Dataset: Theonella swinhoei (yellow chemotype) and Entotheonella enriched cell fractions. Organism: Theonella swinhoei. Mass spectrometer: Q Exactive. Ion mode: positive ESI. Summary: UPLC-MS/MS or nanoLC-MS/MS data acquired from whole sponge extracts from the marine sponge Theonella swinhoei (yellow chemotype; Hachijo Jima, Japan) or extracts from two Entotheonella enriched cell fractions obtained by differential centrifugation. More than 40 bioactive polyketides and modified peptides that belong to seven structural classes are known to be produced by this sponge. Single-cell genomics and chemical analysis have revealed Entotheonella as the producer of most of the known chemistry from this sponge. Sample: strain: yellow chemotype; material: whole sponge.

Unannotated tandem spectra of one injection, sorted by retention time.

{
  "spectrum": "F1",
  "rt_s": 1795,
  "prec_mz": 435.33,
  "peak_list": [[227.2005, 100], [98.9847, 22], [228.2039, 16], [133.0861, 10], [131.0705, 3], [357.2612, 3], [103.0758, 3], [119.0857, 3], [130.1591, 3], [117.0914, 3], [291.1253, 2], [134.0894, 2], [149.0232, 2], [115.0757, 2]]
}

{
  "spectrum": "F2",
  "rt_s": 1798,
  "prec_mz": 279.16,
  "peak_list": [[149.0234, 100], [179.0002, 97], [160.9895, 47], [118.9429, 18], [136.9532, 11], [150.0268, 9], [180.0027, 6], [95.0861, 4], [177.0052, 4], [197.0103, 4], [109.1014, 3], [81.0704, 3], [161.9965, 3], [109.0319, 3], [116.9637, 3], [230.8685, 3], [83.0861, 3], [263.2374, 3], [81.0008, 2], [97.1016, 2], [158.9941, 2], [90.9482, 2], [245.2261, 2], [72.9378, 2]]
}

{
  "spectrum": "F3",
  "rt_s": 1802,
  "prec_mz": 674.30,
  "peak_list": [[227.2005, 100], [430.2170, 27], [462.1891, 22], [228.2038, 19], [195.0839, 12], [358.1956, 12], [389.1599, 9], [390.1667, 7], [431.2204, 7], [381.0280, 7], [463.1924, 7], [406.1264, 4], [437.0905, 4], [149.0233, 4], [357.1871, 4], [200.9497, 3], [359.1984, 3], [464.1887, 3], [240.9987, 2], [374.1543, 2], [386.2278, 2], [429.2365, 2], [302.1330, 2], [229.2067, 2], [416.1433, 2]]
}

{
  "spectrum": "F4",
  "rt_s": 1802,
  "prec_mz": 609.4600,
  "peak_list": [[227.2005, 100], [283.2630, 28], [355.0698, 12], [285.0095, 10], [299.0616, 6], [239.0948, 6], [284.2664, 6], [157.0860, 5], [133.0861, 3], [356.0707, 3], [149.0236, 3], [167.0556, 2], [505.4151, 2], [418.9947, 2]]
}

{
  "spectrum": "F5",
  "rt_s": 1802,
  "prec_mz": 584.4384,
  "peak_list": [[227.2005, 100], [228.2039, 17], [59.0500, 14], [103.0758, 12]]
}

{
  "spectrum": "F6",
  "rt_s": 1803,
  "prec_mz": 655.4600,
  "peak_list": [[227.2005, 100], [228.2040, 16], [283.2629, 12], [175.1330, 9], [195.0839, 9], [310.2819, 8], [309.2785, 7], [389.1596, 7], [430.2160, 5], [157.1223, 4], [462.1871, 4], [358.1959, 4], [233.1751, 4], [390.1664, 3], [255.2318, 3], [284.2670, 3], [429.2342, 2]]
}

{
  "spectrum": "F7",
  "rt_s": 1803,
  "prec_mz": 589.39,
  "peak_list": [[589.3922, 100], [228.2040, 13], [227.2003, 10], [157.0860, 9], [133.0860, 8], [309.2026, 8], [229.2071, 7], [149.0233, 7], [291.2324, 5], [175.1330, 4], [247.2059, 4], [157.1223, 3], [165.0911, 3], [175.0963, 2], [230.2101, 2], [177.0547, 1], [264.0650, 1], [177.1124, 1], [310.2059, 1], [228.1827, 1], [129.0911, 1], [147.0805, 1], [129.0548, 1], [173.0717, 1], [233.1743, 1], [309.2776, 1]]
}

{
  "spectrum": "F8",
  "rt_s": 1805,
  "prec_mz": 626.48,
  "peak_list": [[227.2003, 100], [283.2626, 33], [255.2315, 19], [284.2658, 6], [355.0715, 5], [285.0099, 4], [256.2350, 4], [175.1329, 3], [133.0860, 3]]
}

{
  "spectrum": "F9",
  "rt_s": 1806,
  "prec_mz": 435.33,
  "peak_list": [[227.2005, 100], [98.9847, 19], [228.2038, 16], [133.0861, 3], [103.0758, 2], [131.0704, 2]]
}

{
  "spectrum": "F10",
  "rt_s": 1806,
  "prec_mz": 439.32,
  "peak_list": [[227.2005, 100], [228.2038, 18], [98.9846, 13], [180.9801, 11], [198.9907, 10], [127.0157, 8], [354.2090, 7], [133.0860, 4], [340.3213, 3], [99.0080, 3], [113.0601, 2], [229.2060, 2]]
}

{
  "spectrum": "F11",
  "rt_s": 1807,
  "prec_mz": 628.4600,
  "peak_list": [[227.2004, 100], [283.2627, 20], [228.2038, 16], [355.0694, 7], [285.0096, 6], [284.2661, 5], [299.0616, 4], [149.0234, 3], [223.0637, 3], [359.0271, 3]]
}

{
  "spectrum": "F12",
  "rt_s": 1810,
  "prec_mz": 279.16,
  "peak_list": [[179.0002, 100], [149.0234, 65], [160.9896, 48], [118.9429, 19], [136.9533, 12], [150.0268, 6], [180.0026, 6], [177.0049, 5], [197.0109, 3], [95.0861, 3], [81.0706, 3], [109.1016, 3], [161.9925, 3], [90.9483, 3], [116.9637, 2], [83.0862, 2], [131.9871, 2], [230.8680, 2]]
}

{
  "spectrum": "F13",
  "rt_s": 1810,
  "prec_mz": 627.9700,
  "peak_list": [[227.2004, 100], [283.2628, 26], [228.2038, 14], [355.0695, 8], [284.2663, 6], [285.0089, 6], [255.2318, 5], [299.0615, 4], [223.0630, 3], [359.0279, 3], [356.0707, 2], [149.0233, 2], [175.1328, 2], [147.1015, 2]]
}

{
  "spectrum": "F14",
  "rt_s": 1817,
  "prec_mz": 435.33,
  "peak_list": [[227.2006, 100], [228.2039, 17], [98.9847, 10], [133.0861, 3], [103.0759, 2], [357.2607, 2]]
}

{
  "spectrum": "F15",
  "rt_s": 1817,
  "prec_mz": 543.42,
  "peak_list": [[227.2005, 100], [228.2039, 69], [229.2064, 9]]
}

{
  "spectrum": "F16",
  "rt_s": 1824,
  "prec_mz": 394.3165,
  "peak_list": [[227.2004, 100], [228.2037, 18], [149.0233, 12], [150.0267, 7], [89.0603, 5], [177.1636, 4], [57.0707, 4], [71.0863, 3], [259.2419, 2], [173.1323, 2], [59.0499, 2]]
}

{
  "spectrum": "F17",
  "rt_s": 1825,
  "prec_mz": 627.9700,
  "peak_list": [[227.2005, 100], [283.2629, 36], [355.0696, 14], [228.2038, 14], [285.0093, 10], [284.2663, 9], [255.2316, 7], [299.0613, 7], [223.0635, 6], [359.0281, 6], [149.0234, 5], [356.0703, 4], [175.1329, 4], [225.0427, 3], [133.0860, 3], [286.0103, 2], [256.2350, 2]]
}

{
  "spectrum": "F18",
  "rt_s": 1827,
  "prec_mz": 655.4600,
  "peak_list": [[227.2005, 100], [283.2628, 18], [228.2039, 15], [175.1330, 10], [195.0838, 9], [389.1596, 8], [310.2823, 7], [430.2176, 6], [309.2781, 6], [462.1901, 5], [157.1227, 5], [358.1962, 5], [284.2667, 4], [255.2315, 4], [233.1744, 3], [429.2332, 3], [149.0234, 3], [390.1659, 2]]
}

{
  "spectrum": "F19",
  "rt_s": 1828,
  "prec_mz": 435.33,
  "peak_list": [[227.2005, 100], [228.2038, 16], [98.9847, 14], [235.0423, 7], [103.0758, 2], [133.0860, 2]]
}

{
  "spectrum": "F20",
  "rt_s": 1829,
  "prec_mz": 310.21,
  "peak_list": [[149.0234, 100], [150.0267, 85], [116.0532, 19], [207.0312, 12], [151.0283, 11], [164.9844, 11], [57.0708, 10], [71.0863, 10], [189.0210, 6], [88.0222, 6], [178.0581, 6], [98.9845, 6], [177.0547, 5], [72.0451, 5], [95.0861, 4], [69.0706, 4], [146.9741, 4], [81.0705, 4], [109.1017, 4], [218.8687, 4], [83.0861, 3], [72.0895, 3], [239.0950, 3], [258.8633, 3], [59.0499, 3], [97.1016, 3], [89.0603, 2], [90.9483, 2]]
}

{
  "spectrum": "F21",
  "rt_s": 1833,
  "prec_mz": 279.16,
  "peak_list": [[179.0001, 100], [149.0234, 91], [160.9895, 45], [118.9429, 18], [136.9533, 12], [150.0267, 9], [180.0027, 7], [95.0861, 5], [177.0050, 5], [81.0705, 4], [197.0108, 4], [109.1016, 4], [90.9483, 3], [83.0861, 3], [230.8682, 3], [263.2365, 3], [109.0319, 3], [69.0706, 3], [72.9377, 3], [81.0009, 2], [97.1017, 2], [116.9636, 2], [89.9404, 2], [245.2265, 2], [161.9939, 2], [158.9943, 2], [123.1170, 2], [226.8934, 2]]
}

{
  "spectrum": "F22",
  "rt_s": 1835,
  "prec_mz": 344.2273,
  "peak_list": [[98.9847, 100], [89.0603, 32], [174.9922, 14], [133.0861, 13], [176.9891, 3], [57.0707, 2], [83.0861, 2], [116.9951, 2]]
}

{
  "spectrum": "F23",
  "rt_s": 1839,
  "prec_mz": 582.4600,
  "peak_list": [[227.2005, 100], [283.2629, 77], [255.2317, 22], [284.2663, 16], [256.2354, 4], [133.0860, 4], [416.1466, 4], [157.0860, 2], [282.2793, 2]]
}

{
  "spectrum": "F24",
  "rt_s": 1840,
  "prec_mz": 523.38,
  "peak_list": [[227.2005, 100], [425.8273, 17], [228.2038, 16], [407.8163, 8], [443.8380, 8], [481.8160, 7], [301.0591, 6], [426.8311, 5], [299.0614, 5], [300.0619, 4], [133.0860, 3], [482.8167, 3], [167.0555, 3], [423.8318, 2]]
}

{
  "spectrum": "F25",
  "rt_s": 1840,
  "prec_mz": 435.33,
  "peak_list": [[227.2005, 100], [228.2038, 16], [98.9847, 16], [133.0861, 3], [103.0758, 2], [131.0704, 2]]
}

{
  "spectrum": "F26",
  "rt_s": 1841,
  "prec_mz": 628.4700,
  "peak_list": [[227.2004, 100], [283.2628, 28], [228.2038, 16], [355.0699, 13], [149.0234, 11], [285.0094, 10], [284.2662, 7], [255.2312, 7], [299.0612, 6], [256.2351, 6], [359.0284, 6], [223.0637, 5], [356.0694, 5], [175.1332, 5], [133.0860, 4], [177.0546, 4], [225.0426, 3], [157.1222, 3], [286.0095, 3], [300.0604, 2], [282.2781, 2], [357.0685, 2]]
}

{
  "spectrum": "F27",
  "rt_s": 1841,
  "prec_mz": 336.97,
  "peak_list": [[149.0234, 100], [254.8884, 49], [236.8778, 34], [295.9272, 14], [150.0267, 11], [253.8801, 9], [71.0863, 6], [240.9092, 5], [226.8934, 4], [171.1379, 4], [252.8930, 4], [89.0603, 4], [255.8897, 4], [308.8998, 3], [95.0860, 3], [218.8667, 3], [228.2043, 3], [81.0705, 3], [222.8984, 3], [83.0862, 3], [235.0623, 3], [296.9323, 3], [208.8831, 2], [237.8797, 2], [234.8822, 2], [97.1018, 2], [277.1099, 2], [85.1018, 2]]
}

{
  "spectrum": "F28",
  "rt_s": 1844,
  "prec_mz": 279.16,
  "peak_list": [[179.0001, 100], [149.0233, 71], [160.9895, 47], [118.9428, 19], [136.9532, 12], [150.0266, 7], [180.0026, 6], [177.0050, 5], [95.0860, 5], [81.0705, 4], [109.1015, 4], [197.0105, 4], [83.0861, 3], [69.0706, 3], [90.9482, 3], [97.1017, 3], [245.2260, 3], [263.2365, 3], [161.9921, 3], [230.8680, 2], [158.9943, 2], [116.9637, 2], [72.9378, 2], [123.1170, 2]]
}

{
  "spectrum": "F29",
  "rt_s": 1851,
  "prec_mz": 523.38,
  "peak_list": [[227.2004, 100], [228.2038, 17], [425.8269, 15], [301.0590, 13], [299.0616, 9], [443.8379, 7], [300.0624, 6], [481.8160, 6], [167.0554, 5], [407.8168, 5], [346.9738, 4], [426.8321, 4], [302.0598, 3], [184.0732, 3], [133.0860, 3], [482.8181, 2], [225.0426, 2], [149.0448, 2]]
}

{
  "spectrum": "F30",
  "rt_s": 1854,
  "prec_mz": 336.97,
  "peak_list": [[149.0234, 100], [254.8883, 83], [236.8778, 55], [295.9271, 20], [253.8799, 14], [150.0267, 11], [171.1379, 10], [240.9092, 10], [226.8934, 9], [252.8932, 7], [255.8898, 6], [71.0863, 6], [222.8988, 5], [89.0603, 5], [296.9328, 5], [208.8831, 5], [218.8669, 5], [234.8822, 5], [237.8791, 4], [235.0626, 4], [308.8998, 4], [277.1097, 3], [95.0860, 3], [90.9482, 3], [81.0705, 3], [109.1016, 3], [87.0447, 3], [264.8727, 2]]
}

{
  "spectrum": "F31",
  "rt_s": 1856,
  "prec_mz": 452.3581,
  "peak_list": [[227.2004, 100], [228.2039, 15], [59.0500, 10], [103.0759, 4], [89.0603, 3]]
}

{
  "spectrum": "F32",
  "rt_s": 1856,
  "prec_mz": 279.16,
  "peak_list": [[179.0001, 100], [149.0234, 60], [160.9895, 49], [118.9428, 21], [136.9532, 12], [180.0026, 7], [150.0267, 6], [177.0049, 5], [95.0861, 4], [197.0107, 4], [81.0704, 3], [109.1017, 3], [161.9921, 3], [83.0862, 3], [72.9379, 2], [158.9942, 2], [263.2368, 2], [69.0706, 2], [97.1017, 2], [245.2261, 2], [131.9872, 2], [90.9482, 2]]
}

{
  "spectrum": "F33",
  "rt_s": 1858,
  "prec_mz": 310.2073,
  "peak_list": [[149.0234, 100], [150.0267, 78], [207.0314, 18], [164.9846, 16], [57.0707, 11], [151.0282, 11], [71.0863, 10], [189.0208, 8], [98.9846, 8], [146.9739, 7], [178.0581, 7], [116.0531, 6], [177.0548, 5], [59.0499, 5], [239.0944, 4], [218.8679, 4], [95.0860, 4], [69.0707, 4], [208.0341, 4], [109.1015, 3], [81.0705, 3], [97.1016, 3], [88.0221, 3], [83.0862, 3], [258.8630, 3], [72.9380, 2], [123.1172, 2], [72.0897, 2]]
}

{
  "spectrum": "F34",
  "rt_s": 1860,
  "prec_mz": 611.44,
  "peak_list": [[227.2004, 100], [355.0695, 38], [285.0093, 36], [283.2627, 31], [157.0859, 25], [299.0614, 22], [149.0234, 19], [239.0947, 18], [228.2037, 15], [356.0701, 14], [310.2817, 12], [175.0965, 10], [329.1722, 10], [286.0098, 9], [309.2784, 9], [357.0677, 9], [177.0546, 8], [167.0554, 8], [284.2662, 8], [418.9953, 7], [300.0616, 6], [303.0201, 6], [287.0070, 5], [268.9777, 5], [255.2315, 5], [344.9756, 5], [133.0860, 4], [240.0955, 4]]
}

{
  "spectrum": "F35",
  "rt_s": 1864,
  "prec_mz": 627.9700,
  "peak_list": [[227.2005, 100], [283.2628, 34], [255.2317, 20], [228.2039, 15], [355.0696, 13], [149.0234, 13], [285.0094, 10], [284.2664, 8], [299.0615, 8], [359.0285, 6], [256.2352, 6], [175.1330, 6], [223.0636, 6], [356.0704, 5], [157.1223, 4], [133.0860, 4], [225.0425, 4], [177.0547, 4], [233.1745, 3], [286.0092, 3], [300.0630, 2], [147.1018, 2]]
}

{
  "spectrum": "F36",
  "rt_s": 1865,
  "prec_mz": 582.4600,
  "peak_list": [[283.2629, 100], [227.2005, 92], [255.2318, 42], [284.2663, 21], [256.2354, 7], [133.0861, 7], [416.1473, 5], [241.2162, 5], [282.2790, 3], [495.8327, 2], [157.0859, 2]]
}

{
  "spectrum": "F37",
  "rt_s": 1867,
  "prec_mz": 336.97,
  "peak_list": [[149.0233, 100], [254.8883, 39], [236.8778, 26], [150.0267, 12], [295.9271, 11], [253.8802, 8], [71.0863, 6], [240.9091, 4], [89.0603, 4], [226.8935, 4], [252.8932, 3], [255.8901, 3], [83.0862, 3], [171.1381, 3], [95.0861, 3], [81.0705, 3], [222.8984, 2], [218.8668, 2], [308.8999, 2], [109.1015, 2], [85.1018, 2], [208.8828, 2], [123.1171, 2], [237.8794, 2]]
}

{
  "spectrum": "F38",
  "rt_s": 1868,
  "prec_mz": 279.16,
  "peak_list": [[179.0001, 100], [149.0233, 60], [160.9894, 47], [118.9428, 18], [136.9532, 11], [180.0024, 6], [150.0266, 6], [177.0050, 5], [197.0105, 3], [95.0861, 3], [90.9482, 3], [161.9922, 3], [116.9637, 3], [81.0704, 2], [72.9377, 2], [83.0861, 2], [158.9942, 2], [109.1016, 2]]
}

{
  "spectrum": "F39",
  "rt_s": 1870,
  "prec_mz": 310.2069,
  "peak_list": [[149.0234, 100], [150.0267, 87], [207.0312, 19], [164.9845, 15], [57.0707, 12], [71.0863, 11], [151.0284, 11], [189.0206, 7], [146.9739, 7], [178.0581, 7], [116.0532, 7], [98.9846, 7], [177.0547, 5], [95.0861, 5], [218.8681, 5], [59.0500, 4], [72.0896, 3], [69.0705, 3], [81.0706, 3], [208.0350, 3], [90.9481, 3], [258.8627, 2], [83.0861, 2], [109.1015, 2], [72.9378, 2], [149.0596, 2], [239.0952, 2], [107.0495, 2]]
}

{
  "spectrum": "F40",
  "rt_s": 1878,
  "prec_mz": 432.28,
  "peak_list": [[98.9847, 100], [133.0860, 50], [119.0858, 21], [247.0262, 19], [177.1122, 12], [135.0805, 10], [208.9531, 8], [210.9503, 7], [149.0234, 6], [291.1250, 5], [90.9483, 5], [151.9769, 5], [315.1613, 5], [161.9974, 4], [123.1171, 4], [344.9764, 4], [117.0914, 4], [95.0862, 4], [333.1725, 3], [134.0894, 3], [107.0859, 3], [285.0093, 3], [109.1013, 3], [329.1754, 3], [97.1016, 3], [248.0294, 3], [116.9636, 3], [311.2953, 3]]
}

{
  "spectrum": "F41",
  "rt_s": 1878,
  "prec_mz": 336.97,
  "peak_list": [[149.0233, 100], [254.8882, 61], [236.8777, 43], [295.9271, 17], [253.8802, 11], [150.0267, 11], [240.9089, 7], [226.8934, 6], [71.0863, 6], [252.8932, 5], [255.8896, 4], [222.8986, 4], [89.0603, 4], [208.8831, 4], [296.9311, 3], [234.8820, 3], [171.1379, 3], [95.0860, 3], [83.0861, 3], [218.8673, 3], [237.8788, 3], [277.1098, 3], [81.0705, 2], [308.8994, 2], [109.1017, 2], [97.1017, 2], [111.1173, 2], [85.1019, 2]]
}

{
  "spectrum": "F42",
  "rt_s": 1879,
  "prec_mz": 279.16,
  "peak_list": [[179.0000, 100], [149.0233, 61], [160.9894, 47], [118.9428, 18], [136.9532, 13], [180.0024, 6], [150.0266, 6], [177.0047, 5], [95.0860, 4], [197.0107, 4], [90.9482, 3], [81.0704, 3], [109.1015, 3], [161.9922, 2], [83.0861, 2], [263.2364, 2], [69.0706, 2], [131.9870, 2], [158.9940, 2], [72.9378, 2], [116.9636, 2]]
}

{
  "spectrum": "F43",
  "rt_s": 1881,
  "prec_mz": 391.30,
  "peak_list": [[149.0234, 100], [173.1326, 42], [227.2005, 23], [150.0267, 9], [255.2106, 8], [167.0339, 8], [174.1358, 6], [228.2041, 4]]
}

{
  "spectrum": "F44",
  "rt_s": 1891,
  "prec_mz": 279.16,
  "peak_list": [[179.0001, 100], [149.0234, 86], [160.9895, 43], [118.9429, 17], [136.9532, 12], [150.0267, 8], [180.0025, 6], [177.0051, 5], [95.0860, 4], [81.0705, 4], [197.0106, 3], [109.1016, 3], [90.9482, 3], [83.0861, 3], [109.0319, 3], [69.0706, 2], [72.9379, 2], [116.9637, 2], [131.9870, 2], [263.2365, 2], [230.8683, 2], [148.9899, 2], [161.9939, 2], [81.0009, 2], [97.1017, 2]]
}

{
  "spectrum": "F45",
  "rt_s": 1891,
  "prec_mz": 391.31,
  "peak_list": [[149.0233, 100], [227.2004, 97], [228.2038, 16], [173.1325, 12], [150.0267, 11], [167.0339, 7], [255.2100, 2]]
}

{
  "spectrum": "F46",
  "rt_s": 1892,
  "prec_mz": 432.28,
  "peak_list": [[98.9847, 100], [133.0860, 43], [119.0858, 24], [247.0262, 15], [135.0806, 10], [208.9531, 9], [177.1123, 8], [210.9502, 8], [149.0232, 6], [151.9769, 5], [315.1613, 4], [95.0861, 4], [90.9483, 4], [134.0893, 4], [344.9764, 4], [291.1255, 3], [333.1719, 3], [109.1017, 3], [123.1171, 3], [90.0637, 3], [107.0860, 3], [117.0913, 3], [329.1755, 3], [255.2317, 3], [285.0092, 3], [120.0893, 3], [228.2315, 2], [191.9685, 2]]
}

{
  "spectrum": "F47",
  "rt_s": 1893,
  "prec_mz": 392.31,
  "peak_list": [[227.2005, 100], [149.0234, 82], [228.2038, 17], [150.0267, 8], [173.1325, 6], [167.0339, 6], [229.2065, 2]]
}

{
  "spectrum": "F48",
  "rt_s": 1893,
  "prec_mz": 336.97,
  "peak_list": [[149.0233, 100], [254.8882, 44], [236.8777, 30], [295.9270, 12], [150.0267, 12], [253.8800, 8], [71.0863, 6], [240.9091, 5], [226.8936, 4], [89.0603, 4], [252.8929, 3], [171.1380, 3], [255.8893, 3], [218.8671, 3], [222.8986, 3], [308.8997, 3], [83.0861, 3], [95.0860, 2], [234.8824, 2], [296.9322, 2], [109.1017, 2], [237.8789, 2], [81.0705, 2], [208.8831, 2], [85.1018, 2], [97.1016, 2], [123.1171, 2]]
}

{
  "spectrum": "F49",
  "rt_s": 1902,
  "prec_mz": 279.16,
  "peak_list": [[179.0001, 100], [149.0233, 65], [160.9895, 47], [118.9428, 19], [136.9532, 13], [180.0026, 7], [150.0267, 6], [177.0049, 5], [197.0105, 4], [95.0861, 3], [81.0705, 3], [109.1015, 3], [161.9929, 3], [90.9483, 3], [116.9637, 2], [158.9944, 2], [69.0706, 2], [83.0862, 2], [263.2365, 2]]
}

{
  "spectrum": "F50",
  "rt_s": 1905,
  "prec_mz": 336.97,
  "peak_list": [[149.0233, 100], [254.8882, 45], [236.8777, 30], [295.9271, 13], [150.0267, 11], [253.8801, 9], [71.0863, 7], [240.9089, 5], [226.8935, 4], [89.0603, 4], [252.8931, 4], [95.0860, 4], [255.8898, 3], [81.0705, 3], [308.8996, 3], [171.1380, 3], [222.8984, 3], [83.0861, 3], [218.8671, 3], [109.1016, 3], [234.8821, 3], [85.1017, 2], [208.8829, 2], [296.9315, 2], [157.0860, 2], [97.1016, 2], [237.8796, 2]]
}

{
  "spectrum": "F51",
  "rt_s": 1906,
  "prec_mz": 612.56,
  "peak_list": [[157.0860, 100], [149.0234, 69], [227.2004, 52], [175.0965, 36], [177.0546, 30], [285.0093, 20], [355.0696, 19], [282.2789, 14], [158.0893, 13], [299.0614, 13], [129.0548, 11], [129.0911, 11], [239.0948, 10], [356.0704, 9], [228.2039, 9], [150.0266, 8], [247.2418, 8], [265.2523, 7], [286.0094, 7], [357.0677, 6], [195.0656, 6], [255.2316, 6], [309.2033, 5], [287.0073, 5], [178.0579, 5], [313.2735, 5], [167.0556, 5], [176.0999, 4]]
}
